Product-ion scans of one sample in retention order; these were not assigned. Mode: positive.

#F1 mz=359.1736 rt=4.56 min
strong (>30%): 359.173
medium (5-30%): 203.085
weak (<5%): 95.021 95.057 109.038 109.070 139.015 140.016 165.033 181.103 189.106 211.045 219.123 220.124 221.136 231.072 263.079 267.147 268.149 281.098 289.127 298.206 319.174 333.196 341.158 342.160 343.178 357.127

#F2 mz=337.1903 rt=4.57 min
strong (>30%): 121.038 139.014 165.033 219.120 221.136
medium (5-30%): 91.024 93.040 95.020 109.037 119.022 123.018 135.020 135.055 137.035 149.036 149.073 163.090 171.095 181.102 191.087 203.087 217.104 220.124 245.101 263.114 267.145 291.182 301.167

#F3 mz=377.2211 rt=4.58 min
strong (>30%): 375.205 377.221
medium (5-30%): 123.054 133.038 161.109 201.069 202.140 203.127 220.149 231.120 273.133 327.184 345.192 357.129 357.194 360.242 375.141
weak (<5%): 98.032 117.043 132.060 163.087 181.063 215.043 217.042 219.083 265.098 343.175 361.183

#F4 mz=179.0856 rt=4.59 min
strong (>30%): 137.035 150.044
medium (5-30%): 77.007 79.023 81.039 91.025 93.041 95.020 103.025 104.034 107.021 121.038 124.025 135.019 138.038 149.036 151.049 179.086
weak (<5%): 78.014 82.011 105.017 105.041 123.018 132.032

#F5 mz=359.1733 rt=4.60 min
strong (>30%): 267.145 268.150 289.127 359.172
medium (5-30%): 79.021 101.031 123.019 137.036 137.069 167.045 179.087 181.098 181.138 191.086 203.085 215.127 229.052 245.055 249.134 250.138 265.131 290.133 329.172 331.103 333.193 343.144 357.157 357.186

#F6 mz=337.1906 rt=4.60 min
strong (>30%): 121.038 165.032 181.102 219.121 249.132 267.144
medium (5-30%): 91.024 95.020 119.023 119.059 123.018 135.055 137.035 139.014 143.062 145.078 147.057 149.036 149.074 161.038 163.090 177.069 179.087 189.105 221.135 245.102 303.184 335.209

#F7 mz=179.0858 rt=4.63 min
strong (>30%): 137.035
medium (5-30%): 78.014 79.023 81.039 91.023 93.040 95.021 103.026 104.033 105.041 107.021 121.038 122.047 123.019 135.018 149.035 150.043 151.050 179.085
weak (<5%): 77.009

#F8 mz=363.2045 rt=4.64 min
strong (>30%): 363.203
medium (5-30%): 249.139 361.192
weak (<5%): 81.040 131.062 149.072 161.075 163.053 173.986 179.080 229.056 303.169

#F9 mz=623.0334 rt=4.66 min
strong (>30%): 540.004 623.033
medium (5-30%): 283.006 331.942 351.948 393.962 413.970 415.967 455.982 457.978 475.991 477.986 541.007 558.016 620.289
weak (<5%): 289.932 440.218 621.297

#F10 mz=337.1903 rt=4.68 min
strong (>30%): 177.070
medium (5-30%): 121.038 123.055 135.019 163.089 178.073 265.129
weak (<5%): 95.056

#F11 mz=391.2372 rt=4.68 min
strong (>30%): 391.237
medium (5-30%): 359.207
weak (<5%): 111.052 121.040 135.055 137.071 149.071 175.128 195.082 211.074 215.041 216.128 233.097 234.132 245.111 293.156 303.144 303.188 320.218 321.154 323.210 331.151 341.193 360.214 371.202 374.220 389.184 389.214

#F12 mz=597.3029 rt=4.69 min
strong (>30%): 337.263
medium (5-30%): 81.039 98.955 154.987 263.220 338.266
weak (<5%): 95.056 137.108 339.269

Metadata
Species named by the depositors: Several mushrooms species
Acquired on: impact HD
Setting: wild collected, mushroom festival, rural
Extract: methanol
Material: mushroom fruiting body tissue
Data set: Mount Pisgah Mushrooms 2019 Samples
Tags: Mushrooms, Mount Pisgah
Repository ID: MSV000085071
